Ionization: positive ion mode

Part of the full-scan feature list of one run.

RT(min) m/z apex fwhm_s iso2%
16.79 733.737 1.2e1 6 -
16.79 509.486 9.1e0 4 -
16.80 674.663 2.5e1 3 -
16.80 494.479 1.2e1 5 -
16.81 652.666 2.6e1 5 -
16.81 558.500 1.4e1 4 -
16.82 565.555 2.9e1 4 -
16.82 649.649 2.7e1 5 -
16.82 747.762 1.1e1 6 -
16.83 632.618 3.9e1 5 -
16.83 678.692 2.9e1 4 -
16.83 111.025 2.2e1 8 -
16.83 671.632 1.6e1 14 -
16.83 215.138 1.6e1 4 -
16.84 630.595 3.4e1 11 -
16.84 605.592 3.2e1 5 -
16.84 677.691 1.8e1 5 -
16.84 736.685 1.7e1 4 -
16.84 757.728 7.1e0 5 -
16.84 186.150 7.1e0 4 -
16.84 618.604 4.4e1 7 -
16.84 616.579 3.2e1 6 -
16.84 603.563 3.1e1 4 -
16.84 712.649 1.1e1 6 -
16.85 662.660 3.9e1 6 -
16.85 182.196 3.4e1 19 -
16.85 692.699 2.8e1 4 -
16.85 670.625 2.6e1 4 -
16.85 609.616 2.4e1 4 -
16.85 112.017 1.2e1 6 -
16.86 564.552 4.2e1 8 -
16.86 646.628 3.6e1 3 -
16.86 146.990 3.6e1 5 -
16.86 633.601 3.1e1 6 -
16.86 524.526 2.9e1 4 -
16.86 528.558 1.9e1 4 -
16.87 562.544 3.0e1 6 -
16.87 700.667 2.1e1 4 -
16.88 605.578 3.3e1 7 -
16.88 603.575 2.3e1 7 -
16.88 510.515 2.1e1 6 -
16.88 525.536 1.8e1 5 -
16.88 523.511 1.6e1 5 -
16.88 569.578 1.6e1 3 -
16.89 538.542 3.6e1 8 -
16.89 617.572 3.0e1 6 -
16.89 644.618 2.8e1 8 -
16.89 647.627 2.5e1 5 -
16.89 553.558 2.4e1 8 -
16.89 518.477 1.1e1 4 -
16.89 261.149 6.7e0 4 -
16.90 604.588 4.2e1 7 -
16.90 664.672 3.6e1 8 -
16.90 621.607 3.1e1 3 -
16.90 588.565 3.0e1 7 -
16.90 647.639 2.7e1 8 -
16.90 567.571 2.6e1 6 -
16.90 656.603 2.5e1 4 -
16.90 597.628 2.3e1 6 -
16.90 613.558 2.1e1 3 -
16.90 535.515 1.8e1 6 -
16.90 508.501 1.7e1 10 -
16.90 452.425 1.1e1 5 -
16.90 674.663 3.2e1 6 -
16.90 102.092 1.6e1 4 -
16.90 663.475 1.2e1 4 -
16.90 738.712 9.8e0 4 -
16.90 157.087 9.4e0 5 -
16.91 561.512 2.3e1 7 -
16.91 546.512 2.3e1 4 -
16.91 625.535 1.3e1 5 -
16.91 157.093 1.2e1 5 -
16.92 686.664 2.5e1 9 -
16.92 673.658 2.5e1 5 -
16.92 657.605 2.1e1 5 -
16.92 537.512 1.9e1 4 -
16.92 670.629 1.9e1 3 -
16.92 111.022 1.9e1 4 -
16.92 129.992 1.6e1 4 -
16.92 533.493 1.3e1 4 -
16.92 149.941 7.7e0 4 -
16.92 147.938 6.1e0 4 -
16.92 185.129 6.1e0 3 -
16.93 593.584 3.8e1 7 -
16.93 536.525 3.7e1 8 -
16.93 662.671 3.7e1 7 -
16.93 577.555 2.9e1 6 -
16.93 589.538 2.6e1 4 -
16.93 688.657 1.9e1 6 -
16.93 520.497 1.9e1 4 -
16.93 359.244 1.4e1 6 -
16.94 568.581 3.6e1 7 -
16.94 545.468 1.3e1 5 -
16.94 479.424 7.1e0 5 -
16.95 563.536 2.4e1 5 -
16.95 575.529 2.2e1 4 -
16.95 704.709 2.0e1 3 -
16.95 399.327 1.6e1 7 -
16.95 691.701 1.5e1 4 -
16.95 552.559 4.5e1 14 -
16.95 607.608 3.9e1 7 -
16.95 624.653 3.3e1 4 -
16.95 575.418 1.3e1 6 -
16.96 182.193 3.2e1 8 -
16.96 136.027 1.3e1 5 -
16.97 648.648 3.8e1 6 -
16.97 696.632 1.2e1 3 -
16.98 240.238 1.8e1 4 -
16.98 103.963 1.8e1 4 -
16.98 105.954 1.1e1 5 -
16.99 175.154 2.7e1 2 -
16.99 698.683 2.2e1 3 -
16.99 352.331 1.3e1 4 -
17.00 249.175 3.4e1 3 -
17.00 697.671 2.9e1 5 -
17.00 376.325 2.5e1 4 -
17.00 392.310 2.2e1 4 -
17.00 268.269 2.2e1 3 -
17.00 112.022 7.1e0 9 -
17.01 303.314 3.9e1 4 -
17.01 209.167 2.4e1 5 -
17.01 124.095 1.4e1 7 -
17.01 732.770 1.1e1 9 -
17.02 568.597 4.2e1 5 -
17.03 510.510 2.9e1 7 -
17.03 688.680 2.4e1 6 -
17.03 129.990 1.6e1 6 -
17.04 674.658 3.6e1 5 -
17.04 686.657 2.6e1 4 -
17.04 716.689 2.6e1 4 -
17.04 673.638 2.5e1 4 -
17.04 520.488 2.3e1 4 -
17.04 499.519 7.1e0 3 -
17.05 602.573 4.5e1 7 -
17.05 182.198 4.5e1 10 -
17.05 273.179 3.5e1 4 -
17.05 487.382 1.7e1 5 -
17.05 105.960 1.0e1 3 -
17.05 472.473 7.1e0 4 -
17.06 628.584 3.3e1 3 -
17.06 575.530 3.1e1 7 -
17.06 496.491 2.8e1 4 -
17.06 146.986 4.1e1 12 -
17.06 567.558 3.8e1 5 -
17.06 690.681 3.8e1 3 -
17.06 649.652 3.1e1 7 -
17.06 693.689 1.9e1 3 -
17.07 526.535 3.8e1 7 -
17.07 540.559 3.5e1 5 -
17.07 537.517 2.9e1 5 -
17.07 611.614 2.5e1 5 -
17.07 441.318 2.3e1 3 -
17.07 355.293 1.8e1 2 -
17.07 103.958 1.7e1 5 -
17.07 756.738 1.6e1 4 -
17.08 548.516 3.3e1 3 -
17.08 631.588 3.2e1 6 -
17.08 640.609 3.0e1 5 -
17.08 534.515 2.8e1 3 -
17.09 514.525 1.9e1 4 -
17.09 728.702 1.8e1 6 -
17.09 726.709 1.2e1 5 -
17.09 282.232 6.6e0 5 -
17.10 419.327 3.2e1 11 -
17.10 545.490 2.5e1 4 -
17.10 701.672 2.1e1 4 -
17.10 717.706 1.9e1 3 -
17.10 111.024 1.5e1 7 -
17.11 633.624 4.1e1 5 -
17.11 524.526 3.9e1 9 -
17.11 601.534 3.1e1 5 -
17.11 250.188 2.4e1 3 -
17.11 571.503 2.0e1 9 -
17.12 562.538 4.4e1 2 -
17.12 747.544 3.7e1 3 -
17.12 659.624 3.1e1 5 -
17.12 572.518 2.3e1 7 -
17.12 521.488 2.2e1 3 -
17.12 736.561 2.0e1 3 -
17.12 745.636 8.3e0 6 -
17.12 563.539 3.2e1 4 -
17.12 589.558 2.9e1 6 -
17.12 704.719 2.5e1 4 -
17.12 686.644 2.5e1 3 -
17.13 600.553 3.4e1 7 -
17.13 574.537 3.1e1 7 -
17.13 359.257 1.7e1 9 -
17.13 625.534 1.4e1 5 -
17.13 105.961 1.1e1 8 -
17.14 565.553 3.6e1 4 -
17.14 551.536 2.9e1 6 -
17.14 629.588 2.8e1 3 -
17.14 561.516 2.6e1 4 -
17.14 112.020 7.1e0 5 -
17.15 579.569 4.5e1 17 -
17.15 562.533 4.5e1 7 -
17.15 273.179 4.0e1 4 -
17.15 603.569 3.9e1 6 -
17.15 540.557 3.8e1 3 -
17.15 560.523 3.5e1 7 -
